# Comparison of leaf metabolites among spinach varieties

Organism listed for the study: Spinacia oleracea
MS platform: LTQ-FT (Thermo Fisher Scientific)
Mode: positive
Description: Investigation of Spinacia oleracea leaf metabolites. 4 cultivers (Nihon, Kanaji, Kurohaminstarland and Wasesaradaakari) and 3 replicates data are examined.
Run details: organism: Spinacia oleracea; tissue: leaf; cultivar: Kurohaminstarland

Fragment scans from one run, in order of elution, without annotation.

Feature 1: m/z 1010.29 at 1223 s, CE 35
<mz_values>992.71 989.88 977.37 975.49 956.37 830.20 781.14 750.01 492.34 463.46</mz_values>
<intensity_values>1000 797 116 706 737 340 351 362 627 316</intensity_values>

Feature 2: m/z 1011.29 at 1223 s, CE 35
<mz_values>981.29 943.67 879.66 874.49 873.83 817.60 803.18 645.02 571.74 547.13</mz_values>
<intensity_values>1000 736 237 491 281 320 739 118 691 345</intensity_values>

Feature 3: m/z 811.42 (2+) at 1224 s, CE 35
<mz_values>1222.49 1166.54 1165.52 1164.55 1066.47 1065.46 793.65 788.53 737.47 736.73 727.73 723.48 722.82 680.92 680.20 666.53 665.87 308.18</mz_values>
<intensity_values>93 80 204 78 66 51 105 257 333 1000 38 53 177 201 544 129 41 35</intensity_values>

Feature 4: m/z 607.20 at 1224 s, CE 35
<mz_values>575.29 396.25 395.21 363.27</mz_values>
<intensity_values>40 35 1000 80</intensity_values>

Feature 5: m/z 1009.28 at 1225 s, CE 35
<mz_values>994.88 991.23 976.92 975.39 949.16 937.23 811.23 660.91 652.18 435.02 347.05</mz_values>
<intensity_values>821 78 1000 959 188 148 475 358 145 125 246</intensity_values>

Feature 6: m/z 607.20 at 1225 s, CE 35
<mz_values>575.22 396.32 395.23 363.18</mz_values>
<intensity_values>42 31 1000 58</intensity_values>

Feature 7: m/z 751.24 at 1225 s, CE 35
<mz_values>737.83 736.74 589.04 559.05 553.46 541.11 523.08 505.29 401.03 365.21 359.08 347.15 325.34 323.12 311.12 307.04 291.46 265.26</mz_values>
<intensity_values>185 173 123 489 164 505 163 165 271 157 108 222 1000 783 223 104 109 104</intensity_values>

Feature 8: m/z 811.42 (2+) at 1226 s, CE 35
<mz_values>1222.50 1221.53 1165.49 1164.49 1066.39 1065.40 794.00 793.13 788.52 787.82 736.99 736.32 728.01 723.40 722.63 680.99 680.08 666.10</mz_values>
<intensity_values>94 91 181 225 60 112 64 113 172 132 1000 750 72 47 184 138 804 197</intensity_values>

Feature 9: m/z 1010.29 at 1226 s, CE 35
<mz_values>968.78 966.41 938.76 781.55 762.11 742.30 641.17 628.30</mz_values>
<intensity_values>416 1000 82 114 694 285 204 179</intensity_values>

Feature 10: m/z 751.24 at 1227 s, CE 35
<mz_values>738.89 735.12 697.66 606.62 588.90 559.19 553.19 541.01 523.11 504.84 417.13 401.04 383.18 347.24 341.16 325.26 323.21 311.19</mz_values>
<intensity_values>164 319 135 180 212 932 179 162 379 206 162 147 172 125 182 1000 798 425</intensity_values>

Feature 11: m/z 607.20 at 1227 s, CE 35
<mz_values>575.26 396.20 395.23 363.28</mz_values>
<intensity_values>35 36 1000 76</intensity_values>

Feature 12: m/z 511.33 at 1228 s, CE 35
<mz_values>502.23 493.16 475.25 467.37 461.59 457.33 431.11 423.75 422.64 421.22 414.62 399.50 395.13 381.26 371.30 347.08 268.16 262.21</mz_values>
<intensity_values>61 797 1000 49 147 322 50 111 98 105 42 70 40 50 228 91 41 44</intensity_values>

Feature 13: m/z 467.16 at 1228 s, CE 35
<mz_values>449.24 448.51 443.81 442.87 386.64 385.81 374.08 338.61 337.95 320.01 305.12 302.20 301.21 291.07 224.87 224.14 207.17 189.17</mz_values>
<intensity_values>156 195 81 100 190 205 79 104 144 160 87 458 97 199 520 303 1000 296</intensity_values>

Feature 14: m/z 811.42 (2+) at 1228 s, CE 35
<mz_values>1222.54 1166.52 1165.39 1164.43 1066.52 1065.47 794.50 793.62 788.90 788.26 780.23 737.47 736.74 728.01 722.79 680.92 680.20 666.37</mz_values>
<intensity_values>91 50 188 113 72 47 49 139 73 166 36 324 1000 100 163 214 561 201</intensity_values>

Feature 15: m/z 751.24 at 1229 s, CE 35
<mz_values>589.29 575.46 559.14 553.43 541.25 537.25 505.04 435.24 419.26 414.93 401.05 373.13 347.24 337.37 325.17 323.20 311.19 291.05</mz_values>
<intensity_values>88 86 1000 174 105 117 120 95 97 157 114 90 212 139 312 467 376 97</intensity_values>

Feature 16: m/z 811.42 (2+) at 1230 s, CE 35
<mz_values>1222.57 1165.52 1164.48 1066.54 1065.49 995.46 793.53 788.99 788.29 737.98 736.97 736.29 728.54 722.88 680.96 680.17 666.49 665.77</mz_values>
<intensity_values>67 202 70 94 39 42 113 89 140 42 1000 114 41 193 212 509 145 46</intensity_values>

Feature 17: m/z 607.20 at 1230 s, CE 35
<mz_values>396.29 395.19 363.20</mz_values>
<intensity_values>40 1000 78</intensity_values>

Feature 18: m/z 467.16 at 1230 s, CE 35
<mz_values>457.70 450.93 449.13 437.29 400.24 385.94 379.33 377.04 347.06 338.13 336.89 320.08 302.31 291.04 287.32 274.47 224.68 207.18</mz_values>
<intensity_values>92 206 312 205 262 1000 177 127 143 248 128 128 88 321 114 97 272 836</intensity_values>

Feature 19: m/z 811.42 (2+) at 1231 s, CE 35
<mz_values>1223.56 1222.53 1166.60 1165.50 1164.52 1066.51 1065.54 793.58 789.18 788.37 737.48 736.74 728.01 723.44 722.78 681.05 680.23 666.39</mz_values>
<intensity_values>46 85 70 237 135 82 45 65 48 227 306 1000 79 51 149 143 601 136</intensity_values>

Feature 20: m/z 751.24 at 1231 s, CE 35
<mz_values>733.14 700.11 679.71 657.19 587.00 563.18 559.18 555.96 548.67 541.17 505.04 391.30 367.20 344.68 323.06 315.04 311.23 279.21</mz_values>
<intensity_values>1000 876 388 343 423 340 378 271 408 635 275 271 213 195 825 205 319 244</intensity_values>

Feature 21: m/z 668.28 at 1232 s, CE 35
<mz_values>651.38 650.14 633.03 632.25 602.23 492.24 487.98 456.77 438.81 424.56 421.05 406.88 389.00 302.83 248.93 230.90 209.27 191.05</mz_values>
<intensity_values>161 918 1000 355 168 113 121 306 164 241 291 373 534 116 304 155 308 316</intensity_values>

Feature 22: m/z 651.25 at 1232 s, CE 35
<mz_values>634.20 633.34 619.23 615.21 607.17 601.24 563.08 557.23 519.20 506.96 475.36 474.73 457.19 424.98 399.17 387.36 383.29 323.10</mz_values>
<intensity_values>145 348 773 370 283 298 188 204 172 139 202 339 1000 228 133 229 176 182</intensity_values>

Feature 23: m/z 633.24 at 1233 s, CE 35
<mz_values>615.23 597.33 560.79 551.55 511.83 439.18 428.76 209.28</mz_values>
<intensity_values>125 105 43 33 42 35 35 1000</intensity_values>

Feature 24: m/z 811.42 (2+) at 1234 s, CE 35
<mz_values>1222.54 1166.53 1165.53 1164.55 1066.47 1065.47 793.83 793.19 788.96 788.27 737.09 736.34 728.10 722.69 680.98 680.22 666.90 666.20</mz_values>
<intensity_values>62 52 162 98 65 50 64 57 104 163 1000 157 60 93 136 500 40 142</intensity_values>

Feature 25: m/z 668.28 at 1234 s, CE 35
<mz_values>650.12 633.00 597.13 587.39 510.02 509.12 474.33 464.92 457.01 438.87 424.48 407.15 406.48 389.08 370.80 231.13 209.17 191.26</mz_values>
<intensity_values>1000 959 104 190 96 150 100 107 182 161 353 222 180 248 99 227 499 226</intensity_values>

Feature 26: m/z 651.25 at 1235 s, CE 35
<mz_values>633.07 619.41 618.04 615.33 614.51 601.48 575.16 570.07 559.26 558.48 467.13 457.35 442.81 439.05 429.25 425.11 401.21 227.33</mz_values>
<intensity_values>164 363 121 236 160 152 135 162 155 189 263 1000 124 168 228 300 160 224</intensity_values>

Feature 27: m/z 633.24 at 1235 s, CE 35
<mz_values>620.50 619.15 616.00 615.20 593.26 588.29 574.73 573.20 544.15 531.16 507.55 494.56 453.17 434.96 385.27 213.06 209.31 191.20</mz_values>
<intensity_values>167 65 210 430 62 51 85 72 53 60 128 43 103 99 116 90 1000 95</intensity_values>

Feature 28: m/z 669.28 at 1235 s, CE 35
<mz_values>652.72 650.88 638.10 633.77 602.98 514.30 507.10 493.24 491.00 489.09 466.08 457.67 455.12 407.11 405.30 389.12 385.00 331.08</mz_values>
<intensity_values>54 238 38 78 289 47 1000 112 120 41 40 46 77 81 36 82 52 294</intensity_values>

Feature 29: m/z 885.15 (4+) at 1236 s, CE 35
<mz_values>1147.07 1142.38 1137.15 1136.12 1131.30 1130.46 1127.90 1121.41 1109.80 1099.03 1092.57 1091.41 1071.87 1063.28 869.18 866.08 852.43 845.40</mz_values>
<intensity_values>425 548 748 739 1000 536 491 470 564 396 584 404 548 496 487 720 412 585</intensity_values>

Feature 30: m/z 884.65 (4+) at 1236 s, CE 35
<mz_values>1146.78 1141.36 1136.64 1135.54 1131.07 1130.26 1127.61 1125.03 1120.92 1118.55 1101.83 1076.11 1071.52 1063.22 1059.64 868.90 865.53 856.22</mz_values>
<intensity_values>515 508 936 1000 564 899 987 917 832 490 564 667 548 476 529 602 692 598</intensity_values>
